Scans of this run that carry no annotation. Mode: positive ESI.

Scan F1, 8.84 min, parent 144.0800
strong (>30%): 112.149 127.054
medium (5-30%): 84.114 99.081 110.963 116.144 117.146
weak (<5%): 100.958 126.122

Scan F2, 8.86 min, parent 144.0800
strong (>30%): 99.091 112.146 127.024
medium (5-30%): 84.100 85.051 101.091 117.117 126.163
weak (<5%): 70.104

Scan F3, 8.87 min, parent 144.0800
strong (>30%): 127.028
medium (5-30%): 84.079 85.012 88.090 98.134 99.120 101.105 112.109 116.156 126.141
weak (<5%): 102.118 103.037 109.063 112.944

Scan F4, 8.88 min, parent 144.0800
strong (>30%): 99.130 112.133 127.054
medium (5-30%): 85.114 88.117 126.098

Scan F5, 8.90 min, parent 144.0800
strong (>30%): 127.056
medium (5-30%): 85.078 98.131 99.115 112.094 116.147 117.156
weak (<5%): 101.079

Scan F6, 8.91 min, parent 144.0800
strong (>30%): 127.045
medium (5-30%): 99.103 101.089 112.154 115.016
weak (<5%): 102.125 118.147

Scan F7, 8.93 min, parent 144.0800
strong (>30%): 112.103 127.009
medium (5-30%): 84.083 85.059 99.054 101.097 109.090 116.120 117.099
weak (<5%): 100.120

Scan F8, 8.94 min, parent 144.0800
strong (>30%): 99.137 112.079 127.049
medium (5-30%): 100.081 101.052 116.079 117.058 126.103
weak (<5%): 85.069 111.069 115.081 128.034

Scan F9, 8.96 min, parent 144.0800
strong (>30%): 99.034 112.099 127.030
medium (5-30%): 98.109 100.994 102.040 109.085 116.067 117.094 126.087
weak (<5%): 115.069

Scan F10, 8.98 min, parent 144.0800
strong (>30%): 112.139 127.063
medium (5-30%): 98.125 99.059 101.063 117.144 126.119
weak (<5%): 85.024

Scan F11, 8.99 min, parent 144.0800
strong (>30%): 99.112 112.126 127.075
medium (5-30%): 126.135
weak (<5%): 101.136

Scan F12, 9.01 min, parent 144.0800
strong (>30%): 99.057 112.101 127.028
medium (5-30%): 85.047 98.107 102.020 111.139 117.133 126.072
weak (<5%): 101.095

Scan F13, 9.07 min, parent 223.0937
strong (>30%): 190.970 205.013
medium (5-30%): 149.108 151.086 163.087 165.136 177.067 178.111 179.081 193.047 195.043 204.099 209.141
weak (<5%): 167.092

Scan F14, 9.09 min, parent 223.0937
strong (>30%): 190.992 205.040
medium (5-30%): 149.065 151.121 163.194 165.166 177.084 178.120 179.119 193.064 195.143 204.145 207.199 209.026

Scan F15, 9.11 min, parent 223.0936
strong (>30%): 191.008 205.096
medium (5-30%): 149.111 163.210 165.126 167.109 177.124 178.131 179.094 180.135 193.081 195.079 204.158 207.066

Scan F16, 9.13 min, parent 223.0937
strong (>30%): 190.940 205.027
medium (5-30%): 149.082 163.146 165.181 166.123 167.077 177.118 178.154 179.064 193.066 195.055 204.148 208.989

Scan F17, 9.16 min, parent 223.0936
strong (>30%): 190.908 205.004
medium (5-30%): 149.141 151.110 163.091 165.134 177.078 178.095 179.158 192.995 195.055 204.117 207.064 208.993

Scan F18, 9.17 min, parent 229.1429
strong (>30%): 129.101 147.033 211.131
medium (5-30%): 111.118 141.125 193.120 197.038

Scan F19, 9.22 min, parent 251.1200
strong (>30%): 222.983
medium (5-30%): 191.035 205.120 219.016 233.132
weak (<5%): 207.106 209.144 237.114

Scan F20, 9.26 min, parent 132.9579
strong (>30%): 88.939 101.041
medium (5-30%): 87.105 105.070
weak (<5%): 90.073

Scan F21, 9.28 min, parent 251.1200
strong (>30%): 223.021
medium (5-30%): 147.068 190.979 205.038 207.012 218.979 233.090
weak (<5%): 209.063 236.835

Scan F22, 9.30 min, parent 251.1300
strong (>30%): 223.017
medium (5-30%): 147.066 205.028 207.024 219.017 233.110
weak (<5%): 191.005 209.011

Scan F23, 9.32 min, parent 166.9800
strong (>30%): 134.956
medium (5-30%): 105.124 120.118 121.109 127.054 137.091 139.079 149.062
weak (<5%): 125.129

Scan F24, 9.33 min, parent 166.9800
strong (>30%): 134.923
medium (5-30%): 120.081 121.097 126.988 139.060 149.069
weak (<5%): 105.057 123.063 137.000

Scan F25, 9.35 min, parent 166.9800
strong (>30%): 135.008
medium (5-30%): 105.119 120.133 121.128 127.064 137.070 139.092 149.103
weak (<5%): 123.133 125.138

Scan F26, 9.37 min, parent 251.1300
strong (>30%): 222.999
medium (5-30%): 191.001 205.019 207.028 218.986 233.081
weak (<5%): 147.081 209.010

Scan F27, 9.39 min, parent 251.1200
strong (>30%): 223.014
medium (5-30%): 191.031 205.020 207.036 219.013 233.137
weak (<5%): 147.125 209.021

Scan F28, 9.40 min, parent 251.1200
strong (>30%): 222.996
medium (5-30%): 204.991 206.971 218.977 233.118
weak (<5%): 147.109 190.981 209.035

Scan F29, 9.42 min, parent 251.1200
strong (>30%): 222.992
medium (5-30%): 190.971 205.008 207.021 219.007 233.117
weak (<5%): 208.999

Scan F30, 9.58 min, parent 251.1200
strong (>30%): 223.019
medium (5-30%): 204.989 207.059 218.988 233.150
weak (<5%): 191.017 209.081 236.901

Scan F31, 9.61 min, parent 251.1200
strong (>30%): 223.000
medium (5-30%): 204.920 206.988 218.992 233.117
weak (<5%): 190.948 209.023

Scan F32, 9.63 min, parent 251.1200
strong (>30%): 223.043
medium (5-30%): 205.009 207.063 219.017 233.160
weak (<5%): 190.958 209.068

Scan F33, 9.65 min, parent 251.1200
strong (>30%): 223.019
medium (5-30%): 207.027 218.999 233.126
weak (<5%): 190.981 204.960 208.977

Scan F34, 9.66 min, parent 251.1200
strong (>30%): 222.983
medium (5-30%): 190.946 204.995 218.980 233.084
weak (<5%): 207.090 209.005

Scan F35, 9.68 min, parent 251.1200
strong (>30%): 223.017
medium (5-30%): 205.044 218.994 233.137
weak (<5%): 191.000 207.137 209.018

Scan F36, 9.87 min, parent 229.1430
strong (>30%): 129.104 147.089 211.125
medium (5-30%): 111.088 193.108 197.066
weak (<5%): 141.115 201.047

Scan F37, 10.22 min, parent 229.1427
strong (>30%): 129.101 147.085 211.127
medium (5-30%): 111.117 193.119 197.042
weak (<5%): 141.121 187.154 201.132

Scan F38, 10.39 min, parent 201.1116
strong (>30%): 129.064 183.077
medium (5-30%): 111.039 147.009 159.145 169.072
weak (<5%): 173.099

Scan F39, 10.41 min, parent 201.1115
strong (>30%): 111.071 129.071 183.072
medium (5-30%): 147.045 169.019 173.099
weak (<5%): 101.105 145.179 170.946

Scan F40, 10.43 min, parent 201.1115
strong (>30%): 129.118 183.137
medium (5-30%): 111.132 147.151 169.085 173.159
weak (<5%): 101.126

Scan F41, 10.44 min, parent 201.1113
strong (>30%): 129.039 183.115
medium (5-30%): 111.062 147.118 169.040 173.056
weak (<5%): 101.134 145.159 159.106

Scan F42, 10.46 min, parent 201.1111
strong (>30%): 129.004 183.098
medium (5-30%): 111.064 147.043 173.131
weak (<5%): 159.058 169.130 184.055

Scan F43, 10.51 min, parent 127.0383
strong (>30%): 85.040 99.046 109.058
medium (5-30%): 95.018

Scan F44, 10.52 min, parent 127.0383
strong (>30%): 85.032 109.066
medium (5-30%): 95.026 99.074

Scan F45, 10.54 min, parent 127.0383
strong (>30%): 85.048 99.070 109.050
medium (5-30%): 95.006
weak (<5%): 71.021

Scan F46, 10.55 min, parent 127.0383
strong (>30%): 85.053 109.072
medium (5-30%): 99.063
weak (<5%): 71.065

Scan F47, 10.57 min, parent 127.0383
strong (>30%): 85.035 109.034
medium (5-30%): 95.033 99.075
weak (<5%): 81.102

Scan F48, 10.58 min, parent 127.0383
strong (>30%): 85.011 109.040
medium (5-30%): 95.011 99.049
weak (<5%): 71.082

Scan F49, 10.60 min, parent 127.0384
strong (>30%): 85.056 99.088 109.122
medium (5-30%): 95.098

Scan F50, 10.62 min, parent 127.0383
strong (>30%): 85.049 109.080
medium (5-30%): 95.053 99.065

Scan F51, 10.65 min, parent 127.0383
strong (>30%): 85.059 109.080
medium (5-30%): 95.062 99.066

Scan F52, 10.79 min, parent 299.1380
strong (>30%): 271.257
medium (5-30%): 226.186 238.242 239.215 240.230 254.256 255.257 256.235 257.245 281.254 282.226 284.242
weak (<5%): 198.168 212.213

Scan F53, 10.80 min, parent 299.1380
strong (>30%): 271.238
medium (5-30%): 198.147 226.137 238.220 239.181 240.197 254.208 255.211 256.190 257.202 272.205 281.217 282.175 284.191

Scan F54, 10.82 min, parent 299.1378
strong (>30%): 271.203
medium (5-30%): 212.134 226.165 238.166 239.159 240.160 254.187 255.213 256.193 257.195 272.279 281.231 282.161 284.180

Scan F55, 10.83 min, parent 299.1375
strong (>30%): 271.206
medium (5-30%): 198.097 212.156 226.167 238.152 239.156 240.174 254.184 255.188 257.178 272.217 281.212 282.184 284.149

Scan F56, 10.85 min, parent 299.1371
strong (>30%): 271.187 284.202
medium (5-30%): 198.120 226.150 238.170 239.162 240.161 254.191 255.193 256.209 257.192 272.201 281.220 282.192

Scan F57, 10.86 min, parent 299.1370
strong (>30%): 271.188 284.196
medium (5-30%): 212.133 226.135 238.132 239.163 240.156 254.179 255.203 256.172 257.182 272.181 281.206 282.186

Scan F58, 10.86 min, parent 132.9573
strong (>30%): 88.999 101.049 105.135
medium (5-30%): 91.097 93.063
weak (<5%): 90.103

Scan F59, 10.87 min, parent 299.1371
strong (>30%): 271.190
medium (5-30%): 212.137 226.130 238.168 239.168 240.147 254.144 255.160 256.172 257.171 272.154 281.160 282.175 284.145

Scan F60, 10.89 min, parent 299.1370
strong (>30%): 271.202
medium (5-30%): 212.132 225.088 226.103 239.176 240.146 254.172 255.183 256.175 257.162 272.194 281.239 282.161 284.166

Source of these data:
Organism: Homo sapiens
Mass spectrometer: LTQ Orbitrap Velos (Thermo Scientific)
Study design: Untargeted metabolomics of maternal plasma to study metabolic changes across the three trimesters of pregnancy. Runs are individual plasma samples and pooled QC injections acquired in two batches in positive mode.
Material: maternal plasma
Study: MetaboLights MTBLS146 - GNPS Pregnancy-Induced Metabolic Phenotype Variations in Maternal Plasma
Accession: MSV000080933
